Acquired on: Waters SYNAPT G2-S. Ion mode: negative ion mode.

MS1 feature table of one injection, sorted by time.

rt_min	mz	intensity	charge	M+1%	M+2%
2.12	114.092	2.2e3	-	-	-
2.12	289.002	1.9e3	-	-	-
2.12	191.035	1.9e3	-	-	-
2.12	327.072	1.3e3	-	-	-
2.12	413.145	1.2e3	-	-	-
2.12	389.145	9.9e2	-	-	-
2.12	209.045	8.9e2	-	-	-
2.12	147.031	8.0e2	-	-	-
2.12	361.150	7.2e2	-	-	-
2.12	355.101	6.7e2	-	-	-
2.13	214.109	3.7e3	-	-	-
2.13	463.088	3.1e3	-	-	-
2.13	353.092	2.4e3	-	-	-
2.13	200.093	1.6e3	-	-	-
2.13	331.103	1.3e3	-	-	-
2.13	287.056	1.1e3	-	-	-
2.13	561.166	1.1e3	-	-	-
2.13	187.097	9.4e2	-	-	-
2.13	152.011	6.6e2	-	-	-
2.15	176.002	2.9e3	-	-	-
2.15	522.129	2.9e3	-	-	-
2.15	291.106	2.6e3	-	-	-
2.15	391.124	2.0e3	-	-	-
2.15	315.018	2.0e3	-	-	-
2.15	176.017	1.3e3	-	-	-
2.15	363.130	1.2e3	-	-	-
2.15	537.129	1.1e3	-	-	-
2.15	369.082	1.1e3	-	-	-
2.15	821.290	6.6e2	-	-	-
2.15	257.102	6.2e2	-	-	-
2.17	377.146	2.7e3	-	-	-
2.17	333.119	1.9e3	-	-	-
2.17	215.092	1.8e3	-	-	-
2.17	317.034	1.7e3	-	-	-
2.17	589.159	1.5e3	-	-	-
2.17	264.984	1.2e3	-	-	-
2.17	311.074	9.5e2	-	-	-
2.17	243.123	6.9e2	-	-	-
2.17	462.205	6.4e2	-	-	-
2.19	218.997	4.0e3	-	-	-
2.19	203.092	2.8e3	-	-	-
2.19	385.114	1.8e3	-	-	-
2.19	378.159	1.7e3	-	-	-
2.19	334.096	1.6e3	-	-	-
2.19	123.008	1.6e3	-	-	-
2.19	622.155	1.5e3	-	-	-
2.19	661.183	1.2e3	-	-	-
2.19	274.986	1.2e3	-	-	-
2.20	463.089	5.1e3	-	-	-
2.20	230.103	4.6e3	-	-	-
2.20	594.151	4.2e3	-	-	-
2.20	324.969	3.7e3	-	-	-
2.20	528.987	3.7e3	-	-	-
2.20	491.032	3.5e3	-	-	-
2.20	435.141	3.0e3	-	-	-
2.20	129.055	2.7e3	-	-	-
2.20	172.098	2.4e3	-	-	-
2.20	116.035	1.7e3	-	-	-
2.20	590.166	1.6e3	-	-	-
2.20	282.968	1.6e3	-	-	-
2.20	320.117	1.5e3	-	-	-
2.20	115.076	1.4e3	-	-	-
2.20	249.012	8.5e2	-	-	-
2.20	245.465	8.1e2	-	-	-
2.20	449.024	7.6e2	-	-	-
2.20	270.007	5.7e2	-	-	-
2.23	363.166	4.6e3	1	14	-
2.23	188.092	3.4e3	-	-	-
2.23	336.111	2.0e3	-	-	-
2.23	345.119	1.5e3	-	-	-
2.23	623.124	1.1e3	-	-	-
2.23	107.049	1.1e3	-	-	-
2.23	262.075	8.4e2	-	-	-
2.23	245.138	6.3e2	-	-	-
2.23	304.086	6.0e2	-	-	-
2.23	411.076	5.8e2	-	-	-
2.23	631.173	5.7e2	-	-	-
2.23	103.003	4.2e2	-	-	-
2.23	581.153	3.3e2	-	-	-
2.25	327.108	3.5e3	-	-	-
2.25	162.055	3.4e3	1	10	-
2.25	498.998	2.2e3	-	-	-
2.25	301.039	2.1e3	-	-	-
2.25	247.028	1.8e3	-	-	-
2.25	456.989	1.4e3	-	-	-
2.25	403.161	1.2e3	-	-	-
2.25	226.108	1.1e3	-	-	-
2.25	279.101	1.1e3	-	-	-
2.25	477.015	7.6e2	-	-	-
2.25	245.439	6.7e2	-	-	-
2.25	753.162	6.5e2	-	-	-
2.25	663.197	5.1e2	-	-	-
2.25	310.953	4.1e2	-	-	-
2.27	513.071	1.7e3	-	-	-
2.27	420.180	1.1e3	-	-	-
2.27	482.170	7.5e2	-	-	-
2.27	304.050	5.4e2	-	-	-
2.27	177.019	5.0e2	-	-	-
2.27	334.134	4.8e2	-	-	-
2.28	335.134	4.8e3	-	-	-
2.28	257.048	1.6e3	-	-	-
2.28	239.055	1.1e3	-	-	-
2.28	379.160	1.1e3	-	-	-
2.28	345.155	1.0e3	-	-	-
2.28	355.138	8.3e2	-	-	-
2.28	529.069	7.4e2	-	-	-
2.28	245.475	6.7e2	-	-	-
2.28	256.976	6.6e2	-	-	-
2.28	145.014	6.2e2	-	-	-
2.28	383.042	5.9e2	-	-	-
2.28	590.154	3.2e2	-	-	-
2.30	321.155	4.9e3	1	14	-
2.30	415.161	4.1e3	-	-	-
2.30	675.102	2.8e3	-	-	-
2.30	167.034	2.5e3	-	-	-
2.30	181.050	1.7e3	-	-	-
2.30	294.102	1.5e3	-	-	-
2.30	413.091	9.7e2	-	-	-
2.30	212.382	8.5e2	-	-	-
2.30	212.446	8.2e2	-	-	-
2.30	621.105	5.0e2	-	-	-
2.32	318.101	2.3e3	-	-	-
2.32	228.123	2.1e3	-	-	-
2.32	636.155	1.8e3	-	-	-
2.32	248.096	1.7e3	-	-	-
2.32	233.012	1.1e3	-	-	-
2.32	207.066	8.9e2	-	-	-
2.32	393.139	8.6e2	-	-	-
2.32	212.429	8.4e2	-	-	-
2.32	277.093	5.7e2	-	-	-
2.32	152.034	4.3e2	-	-	-
2.33	283.061	4.8e3	-	-	-
2.33	242.012	3.8e3	1	13	-
2.33	231.991	3.7e3	-	-	-
2.33	614.190	2.1e3	1	47	-
2.33	263.022	1.9e3	-	-	-
2.33	425.012	1.5e3	-	-	-
2.33	662.118	1.5e3	-	-	-
2.33	462.967	1.4e3	-	-	-
2.33	458.021	1.1e3	-	-	-
2.33	291.959	1.0e3	-	-	-
2.33	447.996	9.7e2	-	-	-
2.33	329.088	7.4e2	-	-	-
2.33	212.414	6.7e2	-	-	-
2.33	482.002	4.6e2	-	-	-
2.33	304.122	4.2e2	-	-	-
2.33	429.212	4.1e2	-	-	-
2.33	596.134	3.6e2	-	-	-
2.35	449.109	2.1e3	-	-	-
2.35	330.064	1.9e3	-	-	-
2.35	153.019	1.8e3	-	-	-
2.35	638.169	1.1e3	-	-	-
2.35	375.166	9.4e2	-	-	-
2.35	297.061	9.1e2	-	-	-
2.35	121.029	8.9e2	-	-	-
2.35	227.128	8.1e2	-	-	-
2.35	382.115	2.9e2	-	-	-
2.37	660.165	4.7e3	-	-	-
2.37	461.073	8.1e2	-	-	-
2.37	272.991	7.9e2	-	-	-
2.37	365.180	4.8e2	-	-	-
2.37	263.010	4.3e2	-	-	-
2.37	369.081	3.7e2	-	-	-
2.39	523.181	1.9e3	-	-	-
2.39	261.043	1.7e3	-	-	-
2.39	389.181	1.0e3	-	-	-
2.39	300.145	7.8e2	-	-	-
2.39	448.992	5.6e2	-	-	-
2.39	317.033	4.5e2	-	-	-
2.39	374.130	4.0e2	-	-	-
2.39	392.137	3.2e2	-	-	-
2.41	213.076	4.6e3	-	-	-
2.41	639.184	4.4e3	-	-	-
2.41	272.149	2.0e3	-	-	-
2.41	270.991	2.0e3	-	-	-
2.41	169.086	1.6e3	-	-	-
2.41	306.101	1.5e3	-	-	-
2.41	113.060	9.0e2	-	-	-
2.41	285.134	7.1e2	-	-	-
2.41	228.087	5.6e2	-	-	-
2.41	661.182	5.3e2	-	-	-
2.41	649.214	5.1e2	-	-	-
2.41	595.126	4.1e2	-	-	-
2.41	230.013	3.5e2	-	-	-
2.41	834.118	3.2e2	-	-	-
2.43	236.059	4.7e3	1	9	-
2.43	415.160	4.6e3	1	19	-
2.43	203.128	3.9e3	-	-	-
2.43	456.154	3.4e3	-	-	-
2.43	628.170	2.5e3	-	-	-
2.43	274.004	2.1e3	-	-	-
2.43	258.134	1.7e3	-	-	-
2.43	171.102	1.4e3	-	-	-
2.43	560.145	9.0e2	-	-	-
2.43	137.024	8.1e2	-	-	-
2.43	343.068	6.1e2	-	-	-
2.43	379.034	5.2e2	-	-	-
2.43	261.134	4.4e2	-	-	-
2.43	195.066	4.3e2	-	-	-
2.45	446.993	5.0e3	-	-	-
